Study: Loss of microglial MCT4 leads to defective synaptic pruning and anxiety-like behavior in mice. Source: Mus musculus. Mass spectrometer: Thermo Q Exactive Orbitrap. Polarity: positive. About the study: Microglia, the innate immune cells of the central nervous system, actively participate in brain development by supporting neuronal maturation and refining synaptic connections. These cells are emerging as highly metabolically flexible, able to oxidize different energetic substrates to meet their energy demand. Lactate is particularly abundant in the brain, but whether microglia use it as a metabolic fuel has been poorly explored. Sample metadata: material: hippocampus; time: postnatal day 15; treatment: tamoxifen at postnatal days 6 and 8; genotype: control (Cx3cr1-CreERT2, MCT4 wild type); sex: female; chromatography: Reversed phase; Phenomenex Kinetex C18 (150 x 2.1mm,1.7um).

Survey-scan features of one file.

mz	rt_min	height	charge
282.905	1.38	4.3e4	-
241.216	1.38	3.9e4	-
180.160	1.38	3.8e4	-
223.523	1.38	3.8e4	-
226.016	1.38	3.5e4	-
183.138	1.38	3.4e4	-
121.101	1.38	3.3e4	-
100.033	1.39	2.0e5	-
118.968	1.39	6.5e4	-
230.009	1.39	3.5e4	-
189.477	1.39	3.5e4	-
133.927	1.39	3.1e4	-
135.946	1.39	2.8e4	-
136.076	1.39	3.5e4	-
130.492	1.40	3.2e4	-
108.959	1.40	2.0e5	-
139.964	1.41	3.9e5	-
248.901	1.41	8.1e4	-
85.065	1.41	6.9e4	-
168.920	1.41	6.7e4	-
136.953	1.41	6.1e4	-
183.982	1.41	5.4e4	-
72.009	1.41	4.5e4	-
213.018	1.41	4.4e4	-
182.962	1.41	3.5e4	-
152.057	1.41	3.3e4	-
104.524	1.41	9.0e4	-
208.191	1.41	8.0e4	-
107.529	1.41	7.1e4	-
164.136	1.41	4.4e4	-
170.958	1.41	4.0e4	-
322.077	1.41	3.8e4	-
153.033	1.41	3.2e4	-
227.128	1.41	3.0e4	-
140.982	1.41	2.9e4	-
106.992	1.42	3.5e4	-
140.952	1.42	3.4e4	-
105.520	1.44	9.0e4	-
158.972	1.44	6.1e4	-
88.525	1.44	5.1e4	-
155.071	1.44	4.4e4	-
110.026	1.44	4.3e4	-
125.038	1.44	4.2e4	-
155.001	1.44	4.2e4	-
121.101	1.44	3.4e4	-
111.055	1.44	3.4e4	-
99.015	1.44	3.3e4	-
144.066	1.44	3.1e4	-
126.028	1.44	2.8e4	-
153.128	1.44	2.7e4	-
186.956	1.44	4.4e5	-
84.960	1.44	3.0e5	-
110.016	1.44	1.5e5	-
154.984	1.44	1.4e5	-
141.091	1.44	1.1e5	-
182.977	1.44	1.1e5	-
172.953	1.44	6.6e4	-
130.978	1.44	5.6e4	-
417.847	1.44	4.6e4	-
195.123	1.44	3.7e4	-
275.960	1.44	3.6e4	-
98.071	1.44	3.4e4	-
143.963	1.44	3.0e4	-
197.154	1.44	2.6e4	-
81.015	1.45	8.3e4	-
137.096	1.45	3.6e4	-
282.905	1.45	3.0e4	-
100.033	1.45	1.7e5	-
116.972	1.45	9.0e4	-
109.101	1.45	6.5e4	-
125.961	1.45	3.5e4	-
111.081	1.45	3.4e4	-
100.529	1.45	2.6e4	-
127.112	1.45	2.6e4	-
77.999	1.46	5.7e5	-
145.000	1.46	7.5e4	-
110.009	1.46	4.1e4	-
87.004	1.47	4.2e5	-
125.003	1.47	4.3e4	-
82.022	1.48	2.2e5	-
155.974	1.48	1.3e5	-
226.951	1.48	8.6e4	-
305.900	1.48	7.5e4	-
117.982	1.48	5.8e4	-
97.534	1.48	5.6e4	-
314.850	1.48	5.5e4	-
131.979	1.48	5.0e4	-
106.029	1.48	4.5e4	-
112.520	1.48	4.2e4	-
119.026	1.48	3.5e4	-
129.091	1.48	3.4e4	-
173.079	1.48	3.3e4	-
142.991	1.48	3.1e4	-
133.979	1.48	2.9e4	-
68.993	1.48	3.0e5	-
72.937	1.48	2.5e5	-
113.967	1.48	1.1e5	-
261.077	1.48	4.9e4	-
97.076	1.48	3.7e4	-
296.971	1.48	2.8e4	-
382.837	1.48	2.8e4	-
254.949	1.49	4.9e4	-
139.999	1.49	3.2e4	-
162.008	1.49	8.9e4	-
81.070	1.49	7.1e4	-
77.001	1.49	5.2e4	-
118.032	1.49	4.1e4	-
100.039	1.49	3.3e4	-
276.897	1.50	8.3e4	-
157.029	1.50	4.2e4	-
181.015	1.50	3.9e4	-
132.066	1.50	3.5e4	-
164.067	1.50	3.2e4	-
318.887	1.50	3.0e4	-
140.991	1.50	2.8e4	-
144.957	1.50	6.2e4	-
153.091	1.50	6.1e4	-
117.028	1.50	4.5e4	-
131.979	1.50	4.1e4	-
125.964	1.50	3.8e4	-
162.968	1.51	6.7e4	-
391.284	1.51	4.3e4	-
70.065	1.51	3.8e4	-
89.002	1.51	3.1e4	-
141.994	1.51	3.0e4	-
68.993	1.52	3.2e5	-
304.893	1.52	1.3e5	-
289.927	1.52	7.6e4	-
331.915	1.52	5.2e4	-
150.996	1.52	4.4e4	-
100.112	1.52	3.2e4	-
104.532	1.52	3.0e4	-
170.985	1.52	3.5e5	-
287.889	1.52	3.3e5	-
148.977	1.52	2.8e5	-
209.946	1.52	2.0e5	-
113.960	1.52	1.5e5	-
298.878	1.52	1.0e5	-
111.023	1.52	8.7e4	-
100.932	1.52	8.6e4	-
133.975	1.52	7.3e4	-
339.904	1.52	7.0e4	-
339.861	1.52	5.9e4	-
112.520	1.52	5.7e4	-
119.037	1.52	5.6e4	-
142.978	1.52	5.3e4	-
180.472	1.52	5.0e4	-
94.547	1.52	4.9e4	-
326.920	1.52	4.8e4	-
173.001	1.52	4.5e4	-
131.969	1.52	4.5e4	-
214.518	1.52	3.9e4	-
190.979	1.52	3.9e4	-
173.117	1.52	3.8e4	-
161.973	1.52	3.1e4	-
110.016	1.53	2.0e5	-
186.981	1.53	1.6e5	-
115.979	1.53	5.7e4	-
217.105	1.53	5.4e4	-
172.153	1.53	4.1e4	-
232.154	1.53	3.5e4	-
122.097	1.53	3.3e4	-
167.006	1.53	3.2e4	-
97.040	1.53	3.4e4	-
142.098	1.53	2.7e4	-
98.014	1.54	3.4e5	-
113.969	1.54	5.7e4	-
100.014	1.54	5.6e4	-
187.127	1.54	4.5e4	-
211.132	1.54	3.8e4	-
112.510	1.54	3.2e4	-
82.519	1.54	2.8e4	-
200.972	1.54	2.4e5	-
154.984	1.54	1.6e5	-
132.975	1.54	1.5e5	-
101.509	1.54	4.5e4	-
130.492	1.54	3.2e4	-
138.055	1.54	2.8e4	-
99.512	1.55	6.8e5	-
100.510	1.55	2.8e5	-
173.985	1.55	4.8e4	-
98.961	1.55	3.7e4	-
319.114	1.55	3.2e4	-
135.970	1.56	5.0e4	-
116.524	1.56	3.3e4	-
133.927	1.57	3.5e4	-
68.993	1.57	3.3e5	-
113.968	1.57	1.4e5	-
246.862	1.57	3.8e4	-
129.959	1.57	3.7e4	-
382.837	1.57	3.6e4	-
212.001	1.57	3.5e4	-
211.169	1.57	2.9e4	-
171.993	1.58	4.7e5	-
139.982	1.58	4.4e5	-
114.964	1.58	4.0e5	1
114.967	1.58	3.9e5	1
112.967	1.58	1.9e5	-
146.962	1.58	9.1e4	-
170.961	1.58	4.2e4	-
114.017	1.58	3.9e4	-
127.972	1.58	3.4e4	-
156.966	1.58	8.7e4	-
155.001	1.58	3.4e4	-
151.076	1.58	3.2e4	-
194.022	1.58	3.1e4	-
161.970	1.59	5.1e4	-
127.112	1.59	2.9e4	-
291.907	1.59	2.8e4	-
68.993	1.59	3.5e5	-
176.972	1.59	2.6e5	-
132.978	1.59	1.3e5	-
112.520	1.59	7.6e4	-
269.284	1.59	4.7e4	-
184.961	1.59	4.7e4	-
329.918	1.59	4.1e4	-
112.956	1.59	3.8e4	-
133.979	1.59	3.8e4	-
164.067	1.59	3.2e4	-
230.009	1.59	2.8e4	-
184.986	1.60	3.6e5	-
236.907	1.60	1.6e5	-
133.975	1.60	8.6e4	-
201.991	1.60	5.0e4	-
169.123	1.60	4.3e4	-
106.029	1.60	3.7e4	-
417.847	1.60	3.7e4	-
241.216	1.60	3.7e4	-
155.071	1.60	3.4e4	-
199.076	1.60	2.8e4	-
314.850	1.61	4.9e4	-
285.893	1.61	4.4e4	-
168.010	1.61	3.3e4	-
157.123	1.61	3.0e4	-
187.964	1.61	2.9e4	-
152.057	1.61	2.8e4	-
307.083	1.61	9.4e4	-
108.518	1.61	6.0e4	-
132.066	1.61	2.8e4	-
120.015	1.62	4.3e4	-
182.996	1.62	4.3e4	-
164.136	1.62	4.1e4	-
243.017	1.62	3.5e4	-
199.169	1.62	3.4e4	-
97.534	1.62	3.3e4	-
77.999	1.62	6.2e5	-
110.016	1.62	1.9e5	-
100.033	1.62	1.6e5	-
141.953	1.62	5.6e4	-
131.969	1.62	3.6e4	-
140.982	1.62	3.4e4	-
119.014	1.62	3.2e4	-
141.965	1.63	3.6e4	-
94.547	1.63	3.6e4	-
229.975	1.63	3.5e4	-
104.512	1.63	3.1e4	-
223.523	1.63	2.8e4	-
159.102	1.63	2.8e4	-
224.128	1.63	3.2e5	1
98.515	1.63	1.4e5	-
140.962	1.63	9.2e4	-
143.082	1.63	5.4e4	-
142.098	1.63	3.9e4	-
111.055	1.63	2.7e4	-
151.076	1.63	2.5e4	-
127.076	1.64	9.9e4	-
112.519	1.64	5.5e4	-
275.960	1.64	3.4e4	-
187.133	1.64	2.4e4	-
227.128	1.65	3.1e4	-
170.563	1.65	4.0e4	-
182.977	1.66	1.1e5	-
287.980	1.66	1.1e5	-
113.007	1.66	7.4e4	-
182.962	1.66	4.5e4	-
157.021	1.66	4.2e4	-
131.969	1.66	4.1e4	-
158.045	1.66	3.9e4	-
315.064	1.66	3.5e4	-
116.524	1.66	3.1e4	-
246.110	1.66	3.0e4	-
112.972	1.66	2.7e4	-
242.100	1.66	1.6e5	-
215.016	1.66	1.2e5	-
158.036	1.66	8.8e4	-
178.549	1.66	6.1e4	-
344.059	1.66	5.0e4	-
183.138	1.66	3.2e4	-
305.098	1.67	1.6e5	-
322.077	1.67	1.2e5	-
327.080	1.67	6.9e4	-
199.133	1.67	3.0e4	-
70.013	1.68	6.6e5	-
116.962	1.68	1.5e5	-
384.115	1.68	1.3e5	-
99.044	1.68	1.2e5	-
125.038	1.68	3.8e4	-
608.089	1.68	3.3e4	-
115.964	1.68	3.2e5	-
181.988	1.68	2.2e5	-
247.167	1.68	2.0e5	-
117.960	1.68	1.5e5	-
182.992	1.68	1.2e5	-
125.071	1.68	1.0e5	-
355.876	1.68	8.2e4	-
173.079	1.68	5.8e4	-
123.117	1.68	5.1e4	-
132.102	1.68	4.5e4	-
195.138	1.68	4.1e4	-
190.979	1.68	4.0e4	-
82.019	1.68	3.6e4	-
136.076	1.68	3.3e4	-
208.133	1.69	3.5e5	-
189.124	1.69	2.0e5	-
133.975	1.69	8.8e4	-
178.123	1.69	6.1e4	-
391.284	1.69	3.7e4	-
121.101	1.69	3.1e4	-
98.016	1.70	1.0e5	-
100.112	1.70	7.7e4	-
140.952	1.70	3.4e4	-
154.984	1.70	2.1e5	-
140.986	1.70	1.8e5	-
131.977	1.70	7.1e4	-
261.131	1.71	5.6e5	-
256.176	1.71	2.9e5	-
136.062	1.71	1.9e5	-
213.147	1.71	9.2e4	-
275.110	1.71	4.1e5	-
229.155	1.71	3.6e5	-
110.016	1.71	3.4e5	-
176.074	1.71	2.9e5	-
284.207	1.71	2.4e5	-
102.030	1.71	1.2e5	-
120.081	1.71	7.2e4	-
146.060	1.72	5.3e5	-
118.065	1.72	2.1e5	-
261.145	1.72	2.1e5	-
242.011	1.72	1.6e5	-
183.102	1.72	1.6e5	-
102.128	1.72	8.0e4	-
114.055	1.72	5.5e4	-
150.128	1.72	6.1e5	1
154.984	1.72	3.7e5	-
102.030	1.72	1.7e5	-
231.171	1.72	1.0e5	-
222.149	1.72	9.5e4	-
119.037	1.72	7.2e4	-
120.015	1.72	6.8e4	-
182.979	1.72	6.0e4	-
102.036	1.73	3.2e5	-
89.008	1.73	1.6e5	-
136.112	1.73	1.3e5	-
100.076	1.73	1.2e5	-
229.137	1.73	1.0e5	-
89.060	1.73	7.8e4	-
127.967	1.73	6.7e4	-
388.254	1.73	6.4e5	-
157.084	1.73	1.9e5	-
143.981	1.73	4.6e4	-
432.281	1.74	4.7e5	-
225.110	1.74	2.1e5	-
91.006	1.74	1.1e5	-
112.520	1.75	9.4e4	-
167.107	1.75	7.8e4	-
99.081	1.75	7.0e4	-
150.996	1.75	7.7e4	-
164.144	1.75	5.2e4	-
114.091	1.76	5.7e5	-
83.058	1.76	3.3e5	-
111.522	1.76	2.9e5	-
164.067	1.76	1.4e5	-
90.005	1.76	8.9e4	-
90.009	1.77	5.0e5	-
124.087	1.77	1.7e5	-
96.961	1.77	1.6e5	-
119.026	1.77	1.4e5	-
95.044	1.77	1.0e5	-
300.278	1.77	1.0e5	-
119.523	1.77	7.2e4	-
95.086	1.77	5.4e4	-
68.993	1.77	6.2e5	-
123.049	1.77	5.7e5	-
208.040	1.77	5.3e5	-
153.994	1.77	5.0e5	-
171.149	1.77	4.8e5	-
157.989	1.77	4.2e5	-
158.986	1.77	4.0e5	-
155.987	1.77	3.7e5	-
141.983	1.77	3.6e5	-
185.115	1.77	3.4e5	-
113.071	1.77	3.1e5	-
167.999	1.77	3.1e5	-
778.699	1.77	2.0e5	-
778.555	1.77	2.0e5	-
74.097	1.77	1.6e5	-
778.842	1.77	1.6e5	-
174.999	1.77	1.5e5	-
908.313	1.77	1.3e5	-
149.024	1.77	1.3e5	-
